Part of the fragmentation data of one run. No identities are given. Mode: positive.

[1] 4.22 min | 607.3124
590.3046	19
589.3039	39
571.2924	7
481.1341	13
480.1270	45
467.2373	7
466.2259	36
465.2256	71
464.2187	100
447.2189	12
421.2363	27
407.2066	9
406.2077	18
405.2016	11
392.1944	11
348.2051	26
346.1916	10
315.0507	13
301.1525	27
300.1439	7
299.1398	27
166.0847	11

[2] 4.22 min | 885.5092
885.5156	100
883.4285	5
762.4367	7
761.4317	16
760.4286	27
635.3343	7
627.2801	5
622.0132	5
594.3397	16
593.3328	30
591.3201	7
586.1848	6
581.3256	7
469.2599	8
468.2470	18
456.2457	10
343.1662	30
319.2007	6
286.1507	6
213.1171	9
199.0983	5
180.1037	5

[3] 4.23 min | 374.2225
355.9594	7
332.9436	5
251.1511	34
250.1443	100
249.1374	53
247.9334	9
246.9259	8
236.1226	15
235.1228	62
229.9251	6
221.1059	37
220.0977	11
218.0949	5
214.9718	5
107.0490	7
91.0583	6

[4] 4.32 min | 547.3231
545.3454	7
493.9999	8
426.2790	5
424.2519	9
423.2469	35
422.2456	100
378.2587	6
362.2237	8
301.1877	8
300.1814	29
299.1758	16
271.1353	4
267.1165	5
257.1702	5
256.1892	6
256.1541	9
255.1850	30
255.1494	62
255.1153	6
241.1393	4
176.0129	5
126.0853	5

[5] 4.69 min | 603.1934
603.2015	17
601.2779	5
481.1282	15
480.1292	59
479.1224	100
479.0699	8
478.1115	25
434.1157	9
408.7722	4
407.0950	13
406.0910	64
339.2266	5
319.1927	6
315.0538	11
298.0991	5
295.1302	4
286.1118	4
180.1028	4
137.0551	4
131.0632	5
126.0896	4
125.0946	5

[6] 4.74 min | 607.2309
485.2297	4
484.2410	18
481.1301	5
480.1303	4
462.1145	4
450.2361	3
406.0867	3
385.1515	2
343.1626	6
331.1687	5
329.0766	3
316.0503	17
315.0497	100
299.0973	3
277.0980	3
180.1056	6
165.0521	3
133.0240	2
126.0896	5
118.0901	3
108.0820	4
95.0446	2

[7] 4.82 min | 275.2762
275.2762	86
257.2653	16
256.2634	100
231.2485	5
230.2474	22
230.1348	3
213.9192	5
212.2364	4
201.1012	5
186.1217	4
172.1181	4
161.1295	7
157.0991	4
150.0959	6
106.0858	37
102.0928	20
88.0770	16

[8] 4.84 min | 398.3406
398.3411	100
98.0957	1

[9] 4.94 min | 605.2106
605.2128	4
482.1347	4
481.1297	32
480.1286	100
479.1212	9
478.1144	2
406.0944	9
315.0506	14
137.0230	2
126.0911	2

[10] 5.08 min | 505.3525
505.3536	8
503.3363	5
382.2860	6
381.2760	8
380.2676	15
379.2561	3
378.2485	3
258.2018	2
257.1949	11
256.1898	48
255.1852	100
241.1661	4

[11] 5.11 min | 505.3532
505.3505	19
503.3244	2
419.1935	2
383.2776	2
382.2799	9
381.2791	27
380.2685	13
362.1565	2
297.1597	3
263.0812	4
258.2009	4
257.1986	25
256.1918	100
255.1854	92
241.1671	8
227.1547	3
180.1010	2
165.0677	2

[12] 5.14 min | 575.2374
575.2399	5
490.9256	5
451.1490	16
450.1542	100
391.1516	7
332.1014	9
331.1031	16
330.0993	81
328.1706	5
304.1180	9
287.0643	5
272.0840	5
268.0716	6
265.1468	5
255.2147	5
255.1196	7
220.0918	6
165.0531	9
148.0744	6
147.0441	6
135.0805	6
117.0999	5

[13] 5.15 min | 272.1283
272.1284	8
245.1721	7
236.2334	5
225.0987	9
224.2406	8
201.0541	100
189.0966	5
175.0673	6
173.0620	9
172.0423	5
171.0458	38
143.0479	25
143.0228	5
136.0489	10
135.0439	22
117.0707	5
116.0592	7
115.0530	35

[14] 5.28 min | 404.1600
404.1616	5
368.2528	5
358.1534	5
352.9424	4
339.2375	4
337.2093	6
325.2741	4
306.0911	8
305.0902	28
287.0819	14
279.1076	5
278.1017	13
277.0973	92
260.0907	14
260.0572	4
259.0879	100
255.1277	4
161.1339	3
151.0769	4
135.1178	4
117.9593	10
116.9661	7

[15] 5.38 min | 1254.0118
1254.0160	24
1192.3035	9
1191.9651	4
784.4861	4
717.4075	4
704.4997	4
647.3667	5
646.3562	10
499.2939	12
472.2987	5
428.2521	6
371.1834	5
316.1498	15
298.1381	10
242.1888	7
213.1091	5
209.0925	15
188.1120	13
187.1071	100
155.0690	22
129.0990	11
86.0932	5

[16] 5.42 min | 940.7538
849.3913	2
833.4340	2
720.3529	5
646.3544	3
607.2692	2
499.2864	7
428.2447	4
410.2389	3
316.1478	3
311.1733	2
300.1535	2
298.1400	8
268.1628	3
259.0888	3
242.1858	8
209.0916	12
188.1097	14
187.1068	100
181.0977	5
155.0727	3
129.1027	16
86.0959	3

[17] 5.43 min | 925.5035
923.0188	11
922.0048	18
812.4399	5
810.3052	4
683.3995	5
638.3181	4
612.3601	6
583.2806	5
499.2859	8
465.1657	4
428.2549	4
316.1497	6
298.1397	6
242.1869	8
209.0878	14
188.1100	12
187.1075	100
180.1069	6
173.0857	4
155.0700	9
129.0988	11
125.0570	5

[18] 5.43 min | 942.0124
846.4242	3
834.4309	3
739.0889	3
646.3760	3
500.2914	3
499.2892	6
447.2475	3
316.1372	2
298.1439	4
242.1858	4
228.1235	3
214.1200	3
209.0908	14
188.1080	8
187.1072	100
181.1011	4
155.0696	3
136.0749	3
130.1077	3
129.1015	13
86.0966	3
84.0779	3

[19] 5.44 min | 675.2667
675.2656	100
673.3383	3
662.2592	5
661.2429	6
660.2404	20
646.2417	4
645.2450	8
644.2358	6
643.2371	5
589.2209	2
573.1804	3
557.1928	2
556.2095	3
556.1788	2
555.1833	6
290.1016	2
263.1017	2
237.0607	3
166.0869	2
161.0682	2
159.1059	2
137.0585	4

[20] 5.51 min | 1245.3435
1243.6831	18
1243.3640	17
1243.0308	13
1181.6396	13
653.2867	11
652.2928	20
651.2854	58
650.2766	19
612.3619	10
525.1884	8
499.2919	17
316.1473	22
298.1411	18
242.1839	21
213.1145	8
209.0926	19
205.1073	9
188.1078	14
187.1076	100
187.0751	9
155.0695	26
129.1022	41

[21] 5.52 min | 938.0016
500.3119	4
500.2796	5
499.2943	6
471.2513	4
463.2176	4
428.2497	6
316.1454	5
298.1412	7
259.0885	4
242.1842	5
228.1282	5
209.0909	11
195.1171	5
188.1108	13
187.1076	100
182.1240	4
181.0967	4
180.1023	8
155.0697	7
131.1168	6
129.1018	14
86.0984	4

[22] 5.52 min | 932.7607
849.3913	2
833.4351	2
720.3593	4
612.3732	3
500.2884	2
499.2913	6
481.2818	2
428.2531	2
410.2367	2
316.1521	7
300.1543	4
298.1396	10
242.1860	4
209.0922	11
188.1110	11
187.1067	100
181.0950	4
129.1016	11
84.0798	2

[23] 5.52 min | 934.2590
720.3522	5
612.3606	2
500.2823	2
499.2873	9
428.2494	3
316.1495	7
300.1566	4
299.1439	2
298.1389	9
242.1848	4
228.1353	2
213.1259	2
210.0955	2
209.0916	12
188.1099	10
187.1074	100
181.0948	3
136.0760	3
129.1021	13
102.0544	3
86.0964	4
84.0815	3

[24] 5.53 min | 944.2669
849.3889	4
846.4163	4
720.3594	5
646.3526	4
607.2629	4
499.2879	7
343.1703	5
330.1628	10
315.2112	4
312.1452	4
268.1653	4
242.1869	6
221.0931	4
209.0908	10
202.1271	18
201.1220	100
187.1061	5
187.0697	4
180.1074	4
156.0788	3
129.1009	12
120.0839	4

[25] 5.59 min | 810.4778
810.4783	34
622.0178	4
373.1381	7
372.1253	34
356.1318	7
355.1218	16
354.1199	100
277.1173	4
207.1743	4
205.1930	15
202.1653	4
201.1640	4
196.0957	24
191.1779	9
189.1646	6
184.0714	5
178.0850	10
159.0267	6
155.0725	4
150.1358	4
149.1299	4
147.1190	4

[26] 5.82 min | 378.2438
339.2242	64
318.2733	100
303.0543	58
233.0966	62
232.0922	82
180.1049	67
177.0830	74
167.0931	91
163.0176	63
147.1221	67
143.0840	68
139.0330	64
135.1173	56
131.0853	92
123.0742	69
121.1018	56
120.0879	88
119.0869	82
109.1014	99
107.0832	58
105.0718	88
91.0516	73

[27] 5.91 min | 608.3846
336.1327	13
335.1275	44
321.2409	3
299.1360	5
289.1613	3
287.1528	18
286.1511	100
274.1465	6
273.1454	38
253.1178	4
242.1570	5
227.1192	4
217.1281	5
199.1177	33
182.0820	5
172.1291	4
171.1252	26
171.0817	6
157.0943	5
156.0809	4
154.0983	7
100.0872	6

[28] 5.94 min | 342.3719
342.3724	100
283.2908	1
202.2162	8
200.2010	3
200.1533	1
187.2238	3
186.2226	17
184.2022	6
164.0006	1
135.1155	1
107.0488	1

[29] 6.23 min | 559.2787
475.1903	25
474.1905	100
447.1956	14
446.1993	45
389.1056	21
361.1051	57
333.1093	21
326.1393	64
324.1586	26
299.1469	18
298.1441	61
251.1769	14
251.0701	19
243.0647	14
225.0559	17
213.0553	24
202.0563	15
201.0562	60
192.1023	76
166.0827	30
135.0410	14
112.0737	29

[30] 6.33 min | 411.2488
411.2513	100
395.3103	1
365.3293	1
353.2494	1
256.2578	1
256.2046	1
255.1715	1
238.2480	1
199.1282	1
197.1342	1
180.1023	1
161.1413	1
157.1035	1
147.1133	1
145.1069	1
133.0996	1
133.0623	1
131.0837	1
123.1161	1
119.0857	1
100.0730	2
84.0809	1

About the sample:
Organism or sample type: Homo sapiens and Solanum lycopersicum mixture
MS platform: maXis
Material: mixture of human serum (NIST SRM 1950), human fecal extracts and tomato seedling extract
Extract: 70/30 methanol/water, SPE Oasis HLB
Serum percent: 0
Project: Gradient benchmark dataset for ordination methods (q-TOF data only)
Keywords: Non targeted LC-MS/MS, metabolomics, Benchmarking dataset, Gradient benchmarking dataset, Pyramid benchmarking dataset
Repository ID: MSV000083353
